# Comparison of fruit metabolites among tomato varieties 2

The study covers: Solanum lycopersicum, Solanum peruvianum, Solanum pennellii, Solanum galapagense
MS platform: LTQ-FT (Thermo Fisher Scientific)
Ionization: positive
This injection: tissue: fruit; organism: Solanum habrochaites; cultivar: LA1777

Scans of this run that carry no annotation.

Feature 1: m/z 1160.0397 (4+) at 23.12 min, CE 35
1471.768; 100 / 1508.905; 54 / 1131.926; 25 / 1471.005; 19 / 1433.293; 19 / 1502.922; 17 / 1127.458; 16 / 1427.531; 15 / 1466.000; 14 / 1120.705; 10 / 1509.907; 10 / 1123.098; 9 / 1415.459; 8 / 1465.232; 7 / 1414.823; 7 / 1459.650; 6 / 1071.290; 6 / 1096.537; 5 / 1417.217; 5 / 1433.917; 4 / 1125.013; 4 / 1421.492; 4 / 1066.739; 3 / 1392.331; 3 / 1428.617; 3 / 1437.452; 3 / 1134.859; 3 / 1103.500; 3

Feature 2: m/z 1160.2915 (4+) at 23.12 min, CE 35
1471.531; 100 / 1508.432; 90 / 1470.666; 61 / 1433.226; 37 / 1131.719; 32 / 1502.645; 30 / 1464.903; 30 / 1127.247; 19 / 1099.086; 16 / 1465.793; 14 / 1414.312; 11 / 1452.858; 10 / 1094.740; 10 / 1120.427; 9 / 1122.956; 9 / 1509.368; 8 / 1066.138; 8 / 1460.990; 8 / 1503.651; 7 / 1418.245; 7 / 1394.733; 7 / 1124.110; 7 / 1013.277; 7 / 1098.260; 7 / 1096.359; 7 / 1357.628; 6 / 1427.360; 6 / 1459.596; 6

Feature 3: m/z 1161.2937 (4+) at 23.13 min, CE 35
1472.100; 100 / 1509.049; 43 / 1471.277; 32 / 1132.122; 30 / 1509.722; 24 / 1433.923; 20 / 1127.897; 18 / 1465.755; 18 / 1125.191; 10 / 1395.675; 8 / 1466.421; 8 / 1123.323; 8 / 1503.902; 7 / 1502.823; 6 / 1497.435; 6 / 1427.857; 6 / 1414.899; 6 / 1118.823; 5 / 1396.325; 5 / 1099.327; 5 / 1088.035; 4 / 1103.717; 4 / 1459.726; 4 / 1474.823; 4 / 1104.421; 4 / 1510.413; 4 / 1456.772; 4 / 1415.567; 4

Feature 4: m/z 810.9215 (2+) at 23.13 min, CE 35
736.638; 100 / 680.145; 48 / 788.097; 17 / 1164.459; 14 / 722.547; 14 / 666.098; 12 / 793.097; 9 / 1165.504; 8 / 1065.441; 6 / 1221.527; 6 / 1222.546; 4 / 727.708; 4 / 1066.436; 3 / 994.445; 3 / 308.137; 3 / 723.386; 2 / 1166.521; 2 / 780.311; 2 / 794.116; 2 / 439.281; 2 / 538.326; 2 / 555.249; 2 / 1223.496; 1 / 671.350; 1 / 995.444; 1 / 789.017; 1 / 456.248; 1 / 801.592; 1

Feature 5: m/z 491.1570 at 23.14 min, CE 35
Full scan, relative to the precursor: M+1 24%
308.949; 100 / 473.121; 75 / 329.122; 74 / 147.186; 42 / 454.965; 34 / 417.307; 33 / 213.110; 22 / 474.237; 20 / 165.155; 20 / 360.105; 20 / 401.024; 20 / 280.254; 17 / 328.284; 16 / 474.921; 15 / 431.008; 14 / 243.184; 14 / 463.347; 13 / 311.126; 12 / 379.326; 12 / 299.270; 11 / 367.376; 11 / 471.997; 11 / 265.131; 11 / 354.954; 11 / 329.828; 10 / 231.159; 10 / 263.176; 9 / 393.195; 9

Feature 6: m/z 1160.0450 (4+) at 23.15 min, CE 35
1471.543; 100 / 1508.678; 92 / 1470.842; 42 / 1127.118; 34 / 1503.106; 27 / 1131.614; 25 / 1465.115; 21 / 1127.787; 16 / 1432.909; 16 / 1414.787; 14 / 1465.979; 14 / 1124.547; 14 / 1132.284; 14 / 1497.170; 12 / 1395.643; 11 / 1070.440; 10 / 1458.777; 10 / 1433.715; 9 / 1103.784; 9 / 1509.748; 8 / 1452.757; 8 / 1096.365; 7 / 1094.755; 7 / 1459.592; 6 / 1125.181; 6 / 1099.378; 5 / 1456.156; 5 / 1098.697; 5

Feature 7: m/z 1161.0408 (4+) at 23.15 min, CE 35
1472.052; 100 / 1471.362; 65 / 1508.842; 59 / 1132.105; 47 / 1509.694; 44 / 1433.464; 34 / 1127.552; 29 / 1123.384; 16 / 1466.286; 16 / 1125.042; 16 / 1453.151; 15 / 1465.380; 13 / 1427.776; 12 / 1503.270; 10 / 1415.180; 9 / 1099.395; 9 / 1459.195; 9 / 1118.919; 7 / 1132.941; 6 / 1391.926; 6 / 1104.022; 6 / 1499.828; 6 / 1497.172; 6 / 1116.260; 6 / 1456.765; 5 / 1390.350; 5 / 1395.788; 4 / 1086.616; 4

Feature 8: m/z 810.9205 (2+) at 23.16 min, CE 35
736.288; 100 / 736.999; 87 / 680.468; 51 / 679.803; 49 / 1164.457; 26 / 722.557; 23 / 787.987; 21 / 793.597; 14 / 1165.513; 14 / 665.806; 13 / 1065.387; 13 / 1221.459; 11 / 788.742; 10 / 727.655; 9 / 666.495; 8 / 1222.439; 8 / 994.596; 7 / 792.770; 7 / 1066.445; 7 / 538.163; 5 / 1166.561; 4 / 456.320; 3 / 779.640; 3 / 728.613; 3 / 308.251; 3 / 801.640; 3 / 1223.399; 3 / 714.644; 2

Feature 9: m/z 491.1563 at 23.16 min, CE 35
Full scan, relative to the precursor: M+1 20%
473.189; 100 / 329.214; 65 / 481.960; 36 / 147.193; 36 / 430.687; 28 / 219.223; 27 / 307.870; 26 / 310.791; 24 / 455.161; 22 / 407.282; 20 / 405.237; 17 / 474.228; 17 / 360.830; 16 / 165.138; 16 / 309.171; 15 / 447.206; 11 / 291.175; 11 / 227.191; 11 / 315.244; 11 / 285.149; 10 / 471.899; 10 / 434.975; 9 / 325.874; 9 / 306.187; 9 / 401.283; 9 / 279.228; 8 / 437.168; 8 / 293.190; 8

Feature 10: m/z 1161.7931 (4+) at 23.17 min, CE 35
1472.042; 100 / 1472.783; 76 / 1509.606; 60 / 1132.350; 34 / 1128.150; 21 / 1434.281; 20 / 1466.138; 18 / 1433.666; 17 / 1510.376; 15 / 1125.493; 14 / 1503.661; 13 / 1467.076; 13 / 1104.123; 12 / 1428.086; 11 / 1415.706; 10 / 1453.302; 9 / 1133.216; 8 / 1123.960; 7 / 1121.128; 7 / 1396.621; 6 / 1460.208; 5 / 1462.234; 4 / 1099.847; 4 / 1504.473; 4 / 1123.346; 4 / 1455.207; 4 / 1116.668; 4 / 1119.249; 4

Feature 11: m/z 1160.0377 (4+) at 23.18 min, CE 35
1471.893; 100 / 1471.277; 84 / 1509.014; 75 / 1131.731; 40 / 1465.474; 34 / 1433.181; 32 / 1099.192; 16 / 1466.369; 16 / 1123.116; 15 / 1132.437; 15 / 1104.255; 14 / 1127.312; 14 / 1452.680; 13 / 1508.284; 12 / 1071.085; 11 / 1502.816; 11 / 1414.649; 10 / 1103.633; 10 / 1503.760; 9 / 1125.204; 9 / 1127.926; 9 / 1427.568; 7 / 1120.757; 7 / 1124.586; 7 / 1116.097; 7 / 1433.891; 6 / 1448.916; 6 / 1475.118; 6

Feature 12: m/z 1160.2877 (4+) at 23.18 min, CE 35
1471.227; 100 / 1470.530; 38 / 1508.181; 37 / 1131.527; 37 / 1508.864; 26 / 1432.988; 22 / 1464.523; 10 / 1414.532; 8 / 1426.691; 8 / 1502.669; 8 / 1103.760; 7 / 1122.718; 7 / 1103.155; 6 / 1395.236; 6 / 1452.243; 6 / 1465.401; 6 / 1124.614; 5 / 1120.333; 5 / 1459.573; 5 / 1503.365; 5 / 1458.685; 5 / 1431.327; 4 / 1075.030; 4 / 1376.315; 4 / 1111.712; 4 / 1454.251; 4 / 1496.725; 4 / 1490.856; 3

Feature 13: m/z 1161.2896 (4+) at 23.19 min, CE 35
1471.983; 100 / 1132.314; 39 / 1509.141; 36 / 1470.986; 21 / 1127.758; 20 / 1433.350; 15 / 1123.590; 11 / 1434.159; 11 / 1415.092; 10 / 1466.414; 10 / 1510.045; 9 / 1503.294; 8 / 1465.602; 7 / 1104.063; 6 / 1460.040; 6 / 1427.204; 6 / 1453.218; 6 / 1428.306; 6 / 1468.693; 4 / 1415.979; 4 / 1390.093; 4 / 1504.240; 4 / 1424.039; 4 / 1125.452; 3 / 1377.148; 3 / 1410.749; 3 / 1096.594; 3 / 1129.269; 3

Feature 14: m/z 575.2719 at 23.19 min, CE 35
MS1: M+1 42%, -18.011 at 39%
556.982; 100 / 413.383; 64 / 393.148; 48 / 482.507; 41 / 347.184; 35 / 488.283; 32 / 440.173; 31 / 401.383; 31 / 558.060; 30 / 529.227; 30 / 531.274; 29 / 487.227; 28 / 548.298; 27 / 395.139; 26 / 547.268; 26 / 484.813; 25 / 363.211; 23 / 369.204; 23 / 539.120; 21 / 553.232; 20 / 486.310; 19 / 337.920; 18 / 514.495; 18 / 414.305; 17 / 359.020; 17 / 333.121; 16 / 479.893; 15 / 352.943; 15

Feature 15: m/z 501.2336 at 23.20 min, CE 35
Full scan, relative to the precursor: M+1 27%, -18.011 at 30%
483.197; 100 / 445.461; 38 / 253.167; 30 / 465.289; 20 / 492.115; 19 / 234.970; 17 / 372.257; 17 / 485.944; 15 / 467.712; 14 / 325.160; 12 / 431.418; 11 / 402.471; 10 / 337.979; 9 / 377.435; 8 / 403.182; 8 / 300.729; 8 / 339.248; 8 / 429.523; 8 / 457.266; 8 / 414.999; 8 / 189.164; 7 / 327.366; 7 / 439.314; 7 / 363.300; 7 / 361.952; 7 / 448.849; 7 / 321.167; 6 / 354.334; 6

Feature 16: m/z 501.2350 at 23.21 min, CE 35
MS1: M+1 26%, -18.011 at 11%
483.290; 100 / 253.295; 60 / 235.200; 34 / 465.254; 25 / 419.769; 25 / 175.107; 16 / 233.094; 16 / 415.262; 15 / 438.221; 15 / 177.198; 14 / 156.924; 14 / 479.015; 13 / 334.770; 13 / 339.408; 13 / 321.266; 13 / 195.145; 12 / 285.293; 11 / 300.034; 10 / 441.442; 10 / 324.762; 10 / 397.145; 9 / 301.199; 9 / 457.197; 8 / 469.317; 8 / 295.324; 8 / 462.767; 7 / 396.358; 7 / 473.131; 7

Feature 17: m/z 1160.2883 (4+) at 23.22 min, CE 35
1471.787; 100 / 1508.743; 52 / 1131.892; 33 / 1470.777; 32 / 1433.218; 28 / 1127.306; 13 / 1122.979; 13 / 1509.680; 12 / 1103.736; 12 / 1465.613; 11 / 1124.926; 11 / 1414.522; 10 / 1099.256; 9 / 1464.865; 9 / 1502.641; 8 / 1071.058; 8 / 1503.343; 8 / 1452.630; 6 / 1376.610; 5 / 1459.058; 5 / 1395.727; 5 / 1120.575; 4 / 1415.369; 4 / 1460.033; 4 / 1096.606; 4 / 1128.545; 4 / 1358.168; 4 / 1427.806; 4

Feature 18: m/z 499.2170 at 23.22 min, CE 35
323.217; 100 / 481.097; 60 / 305.274; 28 / 463.122; 28 / 453.209; 20 / 233.208; 11 / 467.289; 8 / 337.262; 7 / 231.196; 6 / 370.341; 4 / 363.060; 4 / 251.199; 4 / 455.342; 3 / 490.103; 3 / 319.118; 3 / 149.062; 3 / 409.220; 3 / 469.864; 3 / 397.027; 3 / 301.708; 3 / 468.906; 2 / 365.095; 2 / 412.690; 2 / 317.932; 2 / 352.762; 2 / 479.437; 2 / 245.099; 2 / 383.344; 2

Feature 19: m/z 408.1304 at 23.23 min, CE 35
202.109; 100 / 390.270; 63 / 211.078; 46 / 160.121; 46 / 250.025; 29 / 364.015; 29 / 286.224; 26 / 268.293; 25 / 342.217; 21 / 360.114; 20 / 362.984; 19 / 305.964; 15 / 184.197; 14 / 392.958; 14 / 192.061; 13 / 128.120; 13 / 265.313; 13 / 303.315; 10 / 372.247; 10 / 384.932; 10 / 406.196; 10 / 251.993; 9 / 282.302; 9 / 339.152; 7 / 334.039; 7 / 241.139; 6 / 337.251; 6 / 347.918; 5

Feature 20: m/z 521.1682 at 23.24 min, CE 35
475.036; 100 / 503.270; 93 / 359.148; 81 / 440.350; 80 / 341.169; 71 / 485.226; 47 / 477.459; 45 / 502.453; 39 / 425.218; 39 / 457.107; 38 / 177.136; 36 / 342.229; 35 / 339.137; 29 / 511.817; 26 / 431.424; 25 / 323.369; 25 / 358.408; 22 / 345.276; 21 / 405.163; 21 / 421.925; 19 / 189.168; 19 / 504.227; 18 / 285.000; 15 / 292.720; 13 / 401.077; 13 / 273.275; 13 / 366.995; 12 / 343.257; 12

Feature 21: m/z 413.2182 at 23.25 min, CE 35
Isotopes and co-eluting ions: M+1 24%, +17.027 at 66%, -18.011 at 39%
395.313; 100 / 251.036; 89 / 345.103; 65 / 293.108; 54 / 307.755; 41 / 368.231; 40 / 308.963; 39 / 353.988; 36 / 344.173; 33 / 371.088; 32 / 222.258; 30 / 382.187; 23 / 291.287; 23 / 207.095; 22 / 301.199; 22 / 383.351; 20 / 380.881; 18 / 385.106; 16 / 294.115; 16 / 271.956; 13 / 397.078; 11 / 141.993; 11 / 315.324; 10 / 328.696; 10 / 366.995; 9 / 393.252; 8 / 242.122; 8 / 238.986; 8

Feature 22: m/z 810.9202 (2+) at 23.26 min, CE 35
736.537; 100 / 679.835; 31 / 680.452; 30 / 788.069; 19 / 1164.512; 17 / 722.693; 14 / 737.409; 12 / 666.047; 12 / 1165.508; 10 / 1221.561; 10 / 1065.345; 9 / 793.022; 7 / 994.427; 5 / 728.045; 5 / 801.646; 4 / 793.704; 4 / 788.830; 4 / 1222.607; 4 / 1066.505; 3 / 995.485; 3 / 666.997; 2 / 456.301; 2 / 421.332; 2 / 308.338; 2 / 1166.564; 2 / 439.357; 2 / 671.315; 2 / 538.417; 2

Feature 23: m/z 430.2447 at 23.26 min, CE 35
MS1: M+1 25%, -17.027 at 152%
233.080; 100 / 394.752; 29 / 187.169; 25 / 205.190; 6 / 268.094; 6 / 215.204; 6 / 393.786; 5 / 180.170; 2 / 167.077; 2 / 147.123; 2 / 145.124; 2 / 249.978; 2 / 392.964; 2 / 411.721; 1 / 191.111; 1 / 157.057; 1

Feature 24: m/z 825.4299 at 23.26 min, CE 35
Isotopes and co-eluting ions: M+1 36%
807.432; 100 / 694.692; 91 / 797.128; 76 / 618.268; 69 / 699.137; 65 / 633.435; 53 / 781.231; 46 / 734.948; 46 / 711.492; 43 / 512.678; 40 / 570.587; 35 / 482.891; 34 / 751.400; 30 / 744.431; 30 / 793.065; 29 / 693.210; 29 / 562.947; 28 / 727.189; 27 / 777.197; 23 / 794.582; 21 / 799.751; 20 / 502.519; 16 / 684.559; 15 / 688.389; 13 / 645.417; 12 / 763.087; 9 / 808.602; 9 / 662.881; 8

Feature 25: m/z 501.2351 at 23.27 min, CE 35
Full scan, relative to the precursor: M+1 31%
253.276; 100 / 483.227; 98 / 319.219; 65 / 156.002; 36 / 318.213; 35 / 300.775; 33 / 457.093; 29 / 175.210; 26 / 455.084; 22 / 437.023; 21 / 470.108; 21 / 465.168; 21 / 340.140; 20 / 235.079; 18 / 492.126; 16 / 308.090; 14 / 174.047; 14 / 380.110; 14 / 484.264; 13 / 159.183; 13 / 257.007; 12 / 467.083; 11 / 447.331; 11 / 442.371; 10 / 441.305; 10 / 172.928; 9 / 231.037; 9 / 176.919; 9

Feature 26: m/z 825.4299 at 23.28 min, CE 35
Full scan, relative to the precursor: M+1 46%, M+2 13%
793.493; 100 / 808.063; 61 / 648.737; 38 / 797.484; 33 / 715.192; 32 / 771.268; 32 / 259.011; 30 / 686.741; 27 / 774.135; 23 / 645.298; 18 / 660.596; 17 / 719.139; 17 / 791.431; 13 / 662.187; 13 / 785.374; 12 / 789.686; 11 / 425.138; 11 / 711.165; 9 / 794.339; 8 / 250.010; 8 / 583.562; 5

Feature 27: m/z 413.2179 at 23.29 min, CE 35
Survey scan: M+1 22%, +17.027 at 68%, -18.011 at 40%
395.436; 100 / 382.198; 66 / 404.819; 65 / 243.187; 58 / 340.948; 57 / 292.788; 46 / 265.156; 38 / 367.036; 36 / 398.054; 31 / 369.215; 28 / 394.820; 27 / 288.828; 26 / 396.318; 26 / 287.222; 25 / 381.175; 21 / 338.803; 20 / 379.235; 20 / 351.180; 20 / 371.217; 19 / 283.217; 16 / 377.195; 14 / 380.118; 13 / 251.243; 9 / 201.103; 6 / 343.771; 5 / 327.407; 5

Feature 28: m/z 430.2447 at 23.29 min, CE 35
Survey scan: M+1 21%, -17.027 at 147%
233.145; 100 / 187.207; 25 / 159.181; 8 / 205.193; 7 / 215.180; 6 / 268.111; 5 / 145.117; 3 / 250.084; 2 / 180.055; 2 / 167.170; 2 / 191.188; 1 / 177.121; 1

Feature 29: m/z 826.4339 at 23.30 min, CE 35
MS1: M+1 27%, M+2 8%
695.851; 100 / 808.150; 58 / 794.598; 46 / 752.919; 42 / 752.118; 36 / 759.685; 26 / 472.341; 25 / 809.422; 23 / 735.848; 21 / 803.843; 20 / 785.982; 20 / 336.136; 19 / 396.273; 16 / 672.822; 16 / 687.805; 15 / 308.266; 15 / 760.618; 13 / 762.386; 13 / 666.421; 13 / 571.417; 13 / 810.635; 12 / 740.861; 11 / 812.234; 11 / 629.849; 10 / 664.298; 10 / 614.008; 10 / 722.294; 9 / 642.525; 9

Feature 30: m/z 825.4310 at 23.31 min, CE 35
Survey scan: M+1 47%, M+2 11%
807.280; 100 / 750.403; 61 / 803.915; 55 / 794.218; 40 / 793.385; 30 / 695.309; 26 / 680.353; 22 / 673.032; 22 / 619.474; 18 / 663.282; 17 / 467.362; 14 / 633.285; 14 / 649.988; 14 / 469.292; 13 / 577.933; 12 / 576.864; 12 / 815.659; 12 / 608.145; 11 / 437.259; 11 / 808.769; 10 / 470.176; 9 / 500.701; 9 / 649.058; 9 / 683.512; 9 / 789.709; 8 / 711.197; 7 / 441.158; 6 / 614.532; 5
